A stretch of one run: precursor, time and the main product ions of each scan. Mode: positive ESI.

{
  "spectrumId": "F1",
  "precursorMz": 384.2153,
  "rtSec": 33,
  "msms": [[59.0622, 157], [81.0700, 8], [135.1155, 5], [145.1235, 5], [301.1472, 12], [302.1367, 27], [303.0571, 8], [366.2408, 8], [367.2713, 81], [384.2162, 999]]
}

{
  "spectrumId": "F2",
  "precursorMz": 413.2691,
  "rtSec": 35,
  "msms": [[88.0837, 13], [88.1136, 281], [294.1490, 11], [322.1483, 11], [326.1558, 11], [338.1628, 33], [378.1814, 9], [378.2072, 33], [396.2286, 178], [413.2642, 999]]
}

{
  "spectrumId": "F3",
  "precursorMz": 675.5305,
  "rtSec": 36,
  "msms": [[300.2768, 265], [376.2581, 164], [460.4104, 144], [486.4246, 53], [487.9039, 468], [488.4069, 26], [599.5490, 254], [600.5518, 23], [673.3689, 46], [675.5243, 999]]
}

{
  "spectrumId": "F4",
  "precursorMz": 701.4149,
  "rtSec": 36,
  "msms": [[326.1635, 111], [376.2587, 999], [701.4122, 912]]
}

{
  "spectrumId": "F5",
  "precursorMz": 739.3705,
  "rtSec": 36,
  "msms": [[414.2151, 999], [425.1338, 438], [739.3709, 191]]
}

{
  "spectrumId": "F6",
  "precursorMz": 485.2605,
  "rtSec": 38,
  "msms": [[71.0634, 999], [88.1144, 155], [109.9183, 54], [213.0726, 75], [398.1951, 77], [398.2191, 51], [414.2226, 470], [425.1207, 410]]
}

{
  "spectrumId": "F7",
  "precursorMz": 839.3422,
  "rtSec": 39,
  "msms": [[425.1360, 283], [453.1670, 999], [463.3609, 534], [464.3670, 609], [839.3390, 256]]
}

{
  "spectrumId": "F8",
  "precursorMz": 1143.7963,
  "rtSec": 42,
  "msms": [[376.2582, 544], [393.2862, 977], [751.5092, 280], [768.5361, 999], [1143.7887, 364]]
}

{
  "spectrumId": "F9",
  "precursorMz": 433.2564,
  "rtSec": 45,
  "msms": [[107.0861, 26], [119.0856, 278], [120.0895, 164], [135.0797, 111], [136.0825, 63], [281.1368, 39], [282.1421, 63], [416.2143, 999]]
}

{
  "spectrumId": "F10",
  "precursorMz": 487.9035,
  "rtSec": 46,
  "msms": [[58.0675, 29], [140.1437, 92], [263.7314, 52], [300.2765, 516], [300.7811, 18], [348.2878, 54], [376.2579, 246], [460.4136, 389], [471.1862, 20], [487.9059, 999]]
}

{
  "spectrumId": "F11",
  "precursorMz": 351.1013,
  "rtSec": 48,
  "msms": [[235.1626, 32], [260.1801, 44], [277.1912, 33], [278.1965, 31], [300.2762, 89], [333.1818, 41], [333.2489, 107], [333.2638, 41], [334.2571, 999], [351.1000, 971]]
}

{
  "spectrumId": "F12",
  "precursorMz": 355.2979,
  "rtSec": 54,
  "msms": [[59.0628, 999], [149.0625, 963], [177.0884, 409], [279.1559, 597], [282.2316, 950], [294.9318, 528], [295.1874, 691], [319.2662, 426], [325.2526, 698], [337.1959, 492]]
}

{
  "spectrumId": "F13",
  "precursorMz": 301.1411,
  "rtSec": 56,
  "msms": [[58.0667, 80], [140.1426, 56], [141.1456, 22], [180.9786, 13], [209.1486, 19], [235.1648, 21], [236.1665, 16], [261.1793, 11], [264.2349, 18], [301.1404, 999]]
}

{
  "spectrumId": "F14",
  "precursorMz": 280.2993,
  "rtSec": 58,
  "msms": [[121.0299, 44], [122.0312, 37], [149.0233, 948], [150.0266, 999], [205.0856, 54], [206.0897, 181], [280.2996, 70]]
}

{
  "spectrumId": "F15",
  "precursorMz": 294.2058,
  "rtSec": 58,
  "msms": [[133.0984, 56], [161.0949, 513], [165.0522, 151], [175.1107, 55], [179.1055, 91], [203.1053, 405], [221.1167, 999], [277.1802, 313], [277.2410, 87], [294.2091, 503]]
}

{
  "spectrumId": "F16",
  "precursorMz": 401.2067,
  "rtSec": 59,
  "msms": [[59.0624, 478], [88.1137, 176], [89.1133, 59], [296.9557, 27], [319.1142, 88], [341.0912, 91], [348.3029, 22], [366.3152, 23], [383.2882, 88], [401.2075, 999]]
}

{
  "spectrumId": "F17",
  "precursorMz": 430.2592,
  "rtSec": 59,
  "msms": [[88.0771, 23], [88.1132, 921], [333.3112, 45], [370.1539, 32], [372.3022, 32], [384.3319, 32], [413.1961, 45], [413.2264, 156], [413.2625, 67], [430.2558, 999]]
}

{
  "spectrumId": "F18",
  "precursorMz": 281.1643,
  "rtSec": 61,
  "msms": [[122.0323, 30], [123.0327, 30], [149.0222, 496], [150.0260, 730], [151.0276, 999], [205.0798, 29], [206.0919, 77], [207.0919, 158], [263.1990, 29], [263.2344, 45]]
}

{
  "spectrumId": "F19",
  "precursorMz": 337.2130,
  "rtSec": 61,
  "msms": [[59.0621, 741], [149.1307, 16], [177.1172, 17], [187.0747, 24], [187.1143, 18], [216.9483, 19], [277.1830, 38], [279.0965, 72], [319.2671, 46], [337.2126, 999]]
}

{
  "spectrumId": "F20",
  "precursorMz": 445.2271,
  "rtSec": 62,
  "msms": [[59.0635, 73], [102.1226, 18], [133.1436, 18], [202.9599, 172], [220.9676, 97], [220.9871, 52], [301.1483, 34], [315.0912, 62], [333.0963, 90], [445.2232, 999]]
}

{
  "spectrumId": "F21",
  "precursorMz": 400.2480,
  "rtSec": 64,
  "msms": [[88.1123, 961], [199.0730, 32], [200.0729, 30], [264.2607, 34], [299.1674, 79], [300.1682, 86], [365.2652, 40], [365.3155, 40], [383.3163, 69], [400.2511, 999]]
}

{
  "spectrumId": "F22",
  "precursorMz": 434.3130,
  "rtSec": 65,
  "msms": [[59.0622, 129], [101.0582, 16], [121.1017, 11], [163.0675, 13], [300.2844, 18], [333.1439, 85], [399.3383, 21], [417.2212, 64], [417.3099, 32], [434.3132, 999]]
}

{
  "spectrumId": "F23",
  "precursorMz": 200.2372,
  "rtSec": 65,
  "msms": [[54.9889, 55], [57.0709, 23], [71.9521, 25], [98.9755, 999], [140.0017, 190], [158.9965, 75], [159.0328, 130], [200.2368, 605]]
}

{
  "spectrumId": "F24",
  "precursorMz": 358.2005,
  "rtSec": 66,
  "msms": [[183.1142, 25], [184.1205, 26], [256.9641, 115], [284.2371, 229], [285.2383, 999], [309.2054, 22], [341.0933, 240], [341.3001, 47], [358.2058, 61]]
}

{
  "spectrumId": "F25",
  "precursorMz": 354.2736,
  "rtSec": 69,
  "msms": [[59.0658, 35], [88.0775, 20], [88.1125, 999], [319.2169, 54], [319.2693, 65], [337.2725, 199], [354.2783, 880]]
}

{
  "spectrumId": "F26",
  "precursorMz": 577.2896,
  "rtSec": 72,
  "msms": [[59.0632, 68], [165.0927, 11], [281.2579, 10], [299.3214, 45], [388.2943, 50], [414.2927, 8], [448.2810, 13], [455.0527, 18], [560.3896, 150], [577.2947, 999]]
}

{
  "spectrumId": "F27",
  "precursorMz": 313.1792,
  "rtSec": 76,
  "msms": [[91.0546, 932], [121.0292, 167], [135.0795, 131], [149.0229, 999], [149.0613, 185], [163.1110, 128], [191.1052, 329], [205.0875, 338], [239.0741, 99], [313.1758, 719]]
}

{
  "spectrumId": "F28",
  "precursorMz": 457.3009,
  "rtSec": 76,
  "msms": [[59.0632, 195], [88.1100, 64], [229.1168, 32], [356.1425, 20], [399.2474, 74], [399.2657, 53], [422.2775, 43], [440.2874, 33], [440.3221, 33], [457.3063, 999]]
}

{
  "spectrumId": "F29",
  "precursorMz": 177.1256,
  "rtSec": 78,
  "msms": [[98.9763, 999], [107.0489, 357], [118.0882, 147], [119.0322, 161], [119.0887, 134], [135.0814, 172], [149.0225, 90], [149.0321, 90], [158.9955, 93], [161.1129, 125]]
}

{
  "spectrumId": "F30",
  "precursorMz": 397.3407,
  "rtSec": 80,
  "msms": [[59.0624, 500], [121.0292, 51], [149.0597, 426], [177.1066, 62], [207.1082, 50], [337.1972, 64], [337.2537, 193], [379.1657, 91], [379.2178, 263], [397.3418, 999]]
}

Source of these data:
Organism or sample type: Mus musculus
Study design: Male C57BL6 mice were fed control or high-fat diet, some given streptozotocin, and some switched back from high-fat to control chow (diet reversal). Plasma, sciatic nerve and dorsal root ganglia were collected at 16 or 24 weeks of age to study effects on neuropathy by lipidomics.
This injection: strain: C57BL/6; time: 24 weeks of age; treatment: high-fat diet plus streptozotocin, diet reversed to control; material: dorsal root ganglia
Study: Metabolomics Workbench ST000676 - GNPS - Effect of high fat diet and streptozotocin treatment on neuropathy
